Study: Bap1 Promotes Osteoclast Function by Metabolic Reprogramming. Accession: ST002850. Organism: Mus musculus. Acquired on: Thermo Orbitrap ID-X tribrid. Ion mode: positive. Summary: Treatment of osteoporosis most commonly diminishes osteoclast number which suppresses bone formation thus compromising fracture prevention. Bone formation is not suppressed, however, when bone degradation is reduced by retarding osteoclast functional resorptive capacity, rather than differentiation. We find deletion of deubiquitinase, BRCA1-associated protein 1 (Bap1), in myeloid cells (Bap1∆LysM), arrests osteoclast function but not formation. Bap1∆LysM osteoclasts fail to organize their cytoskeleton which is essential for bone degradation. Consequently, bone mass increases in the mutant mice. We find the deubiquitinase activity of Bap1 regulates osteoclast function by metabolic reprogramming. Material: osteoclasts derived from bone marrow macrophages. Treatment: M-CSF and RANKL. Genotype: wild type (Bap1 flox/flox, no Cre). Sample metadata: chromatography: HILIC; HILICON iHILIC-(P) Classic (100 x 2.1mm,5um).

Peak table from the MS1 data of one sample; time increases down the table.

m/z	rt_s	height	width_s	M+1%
580.813	715	3.6e4	11	-
664.795	715	3.4e4	9	-
268.902	715	3.4e4	10	-
144.931	715	3.3e4	12	-
624.777	715	3.0e4	7	-
302.855	715	2.5e4	12	-
414.821	715	2.0e4	9	-
748.777	715	2.0e4	9	-
562.776	715	1.8e4	7	-
708.759	715	1.8e4	7	-
646.759	715	1.7e4	9	-
770.759	715	1.4e4	9	-
518.787	715	1.3e4	7	-
86.909	715	1.0e4	20	-
350.848	717	1.1e5	11	-
434.830	717	9.5e4	11	-
456.812	717	8.6e4	9	-
428.796	717	7.4e4	11	-
258.891	717	5.0e4	24	-
280.873	717	4.8e4	20	-
494.768	717	4.8e4	9	-
496.831	717	3.8e4	9	-
173.479	717	3.7e4	16	-
558.831	717	3.5e4	11	-
618.769	717	3.0e4	9	-
556.769	717	2.7e4	9	-
702.751	717	2.3e4	9	-
764.751	717	2.0e4	9	-
240.886	717	1.8e4	12	-
436.828	717	1.8e4	9	-
412.848	717	1.6e4	11	-
430.795	717	1.5e4	11	-
640.751	717	1.5e4	9	-
352.846	717	1.4e4	9	-
724.733	717	1.2e4	11	-
662.732	717	1.0e4	9	-
534.761	717	9.0e3	9	-
786.733	717	8.5e3	7	-
282.871	717	7.1e3	11	-
698.741	717	6.4e3	11	-
514.803	717	6.3e3	11	-
802.707	717	6.2e3	7	-
642.812	717	6.0e3	12	-
658.788	717	5.8e3	11	-
366.822	719	7.4e4	14	-
450.804	719	6.3e4	12	-
472.786	719	4.7e4	11	-
144.925	719	3.9e4	12	-
534.787	719	3.6e4	11	-
596.787	719	3.5e4	11	-
574.805	719	3.4e4	12	-
512.805	719	3.2e4	12	-
80.954	719	2.9e4	14	-
160.905	719	2.8e4	9	-
680.769	719	2.8e4	9	-
550.761	719	2.8e4	11	-
444.770	719	2.7e4	13	-
510.742	719	2.7e4	11	-
634.743	719	2.6e4	11	-
696.743	719	2.4e4	11	-
160.897	719	2.4e4	9	-
328.866	719	1.6e4	12	-
712.717	719	1.5e4	11	-
284.876	719	1.5e4	12	-
452.802	719	1.4e4	11	-
358.821	719	1.3e4	9	-
572.743	719	1.2e4	13	-
348.869	719	1.2e4	12	-
474.784	719	1.2e4	9	-
656.725	719	1.1e4	11	-
490.758	719	1.0e4	7	-
742.769	719	9.8e3	9	-
672.699	719	9.6e3	11	-
740.706	719	9.3e3	11	-
496.766	719	9.2e3	11	-
636.741	719	7.4e3	7	-
158.173	719	7.0e3	39	-
326.828	719	6.7e3	7	-
270.862	719	6.2e3	9	-
536.784	719	6.2e3	9	-
512.740	719	5.5e3	11	-
338.806	721	1.2e5	13	-
404.778	721	8.4e4	13	-
382.796	721	5.0e4	15	-
340.804	721	4.2e4	13	-
466.778	721	3.8e4	13	-
488.760	721	3.2e4	13	-
612.761	721	3.1e4	11	-
406.776	721	2.3e4	13	-
590.779	721	2.3e4	9	-
173.479	721	2.2e4	5	-
628.735	721	2.0e4	11	-
482.752	721	1.7e4	13	-
164.898	721	1.6e4	13	-
718.725	721	1.6e4	11	-
368.820	721	1.5e4	11	-
504.734	721	1.5e4	11	-
428.822	721	1.4e4	13	-
734.698	721	1.2e4	11	-
468.776	721	1.2e4	13	-
